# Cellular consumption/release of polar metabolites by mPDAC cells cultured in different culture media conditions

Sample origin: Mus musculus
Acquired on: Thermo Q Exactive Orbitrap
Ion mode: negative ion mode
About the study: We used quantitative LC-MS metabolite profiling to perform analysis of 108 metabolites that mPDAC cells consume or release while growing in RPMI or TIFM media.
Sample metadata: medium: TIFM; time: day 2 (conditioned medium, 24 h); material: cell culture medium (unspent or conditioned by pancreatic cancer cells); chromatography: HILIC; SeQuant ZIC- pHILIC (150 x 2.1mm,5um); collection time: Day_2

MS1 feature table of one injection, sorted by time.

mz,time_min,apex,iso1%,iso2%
277.966,8.58,5.7e4,-,-
242.054,8.58,5.6e4,-,-
155.948,8.58,5.4e4,-,-
172.952,8.58,5.3e4,-,-
273.885,8.58,5.2e4,-,-
356.053,8.58,4.9e4,-,-
159.479,8.58,4.0e4,-,-
220.938,8.58,2.8e4,-,-
364.039,8.58,2.6e4,-,-
215.965,8.58,2.4e4,-,-
93.010,8.58,2.3e4,-,-
181.083,8.60,2.3e5,-,-
184.090,8.60,5.0e4,-,-
283.032,8.60,4.8e4,-,-
120.058,8.60,4.8e4,-,-
143.036,8.60,4.6e4,-,-
256.238,8.60,2.8e4,-,-
337.901,8.60,2.7e4,-,-
293.893,8.60,2.3e4,-,-
383.118,8.60,2.2e4,-,-
179.058,8.62,1.6e5,-,-
161.047,8.62,9.1e4,-,-
311.904,8.62,6.7e4,-,-
190.074,8.62,5.3e4,-,-
286.061,8.62,4.8e4,-,-
172.953,8.62,4.5e4,-,-
438.988,8.62,3.4e4,-,-
71.014,8.62,3.0e4,-,-
316.984,8.62,2.5e4,-,-
113.025,8.64,4.4e4,-,-
350.864,8.64,4.2e4,-,-
156.945,8.64,3.8e4,-,-
115.005,8.64,3.6e4,-,-
362.061,8.64,3.3e4,-,-
326.144,8.64,2.8e4,-,-
308.998,8.66,1.2e5,-,-
313.011,8.66,5.8e4,-,-
123.990,8.66,2.7e4,-,-
420.858,8.66,2.5e4,-,-
275.938,8.66,2.3e4,-,-
386.976,8.66,2.2e4,-,-
300.103,8.66,2.2e4,-,-
115.922,8.66,2.0e4,-,-
188.941,8.68,9.8e4,-,-
122.969,8.68,7.2e4,-,-
421.001,8.68,5.3e4,-,-
106.070,8.68,4.1e4,-,-
334.995,8.68,3.0e4,-,-
406.906,8.68,3.0e4,-,-
272.924,8.68,2.6e4,-,-
166.959,8.70,7.0e4,-,-
296.085,8.70,4.9e4,-,-
172.967,8.70,4.7e4,-,-
171.053,8.70,3.0e4,-,-
134.974,8.70,3.0e4,-,-
415.985,8.70,2.1e4,-,-
164.040,8.72,2.2e5,9,-
102.057,8.72,1.8e5,-,-
338.007,8.72,1.4e5,23,13
233.926,8.72,1.4e5,-,-
78.919,8.72,1.3e5,-,-
313.934,8.72,1.1e5,-,-
115.034,8.72,7.7e4,-,-
370.872,8.72,5.3e4,34,-
312.901,8.72,4.6e4,-,-
358.883,8.72,3.7e4,-,-
276.023,8.72,3.4e4,-,-
94.993,8.72,3.3e4,-,-
292.894,8.74,9.7e4,-,-
135.946,8.74,7.6e4,-,-
162.962,8.74,4.6e4,-,-
297.920,8.74,2.8e4,-,-
175.956,8.74,2.4e4,-,-
485.137,8.74,2.1e4,-,-
173.083,8.76,1.0e5,-,-
182.033,8.76,6.9e4,-,-
244.096,8.76,5.7e4,-,-
228.934,8.76,5.5e4,-,-
166.015,8.76,5.3e4,-,-
212.053,8.76,5.1e4,-,-
146.047,8.76,3.9e4,-,-
120.013,8.76,2.3e4,-,-
284.270,8.76,2.0e4,-,-
340.989,8.78,9.4e4,-,-
234.923,8.78,9.4e4,-,-
169.851,8.78,4.7e4,-,-
398.876,8.78,2.2e4,-,-
298.916,8.80,7.0e4,-,-
233.108,8.80,5.3e4,-,-
216.020,8.80,5.1e4,-,-
194.942,8.80,4.5e4,-,-
187.093,8.80,4.1e4,-,-
320.898,8.80,3.9e4,-,-
167.853,8.80,3.8e4,-,-
335.052,8.80,3.6e4,-,-
206.952,8.80,2.3e4,-,-
260.982,8.82,9.6e4,-,-
159.478,8.82,3.7e4,-,-
637.902,8.82,3.1e4,-,-
128.998,8.82,2.7e4,-,-
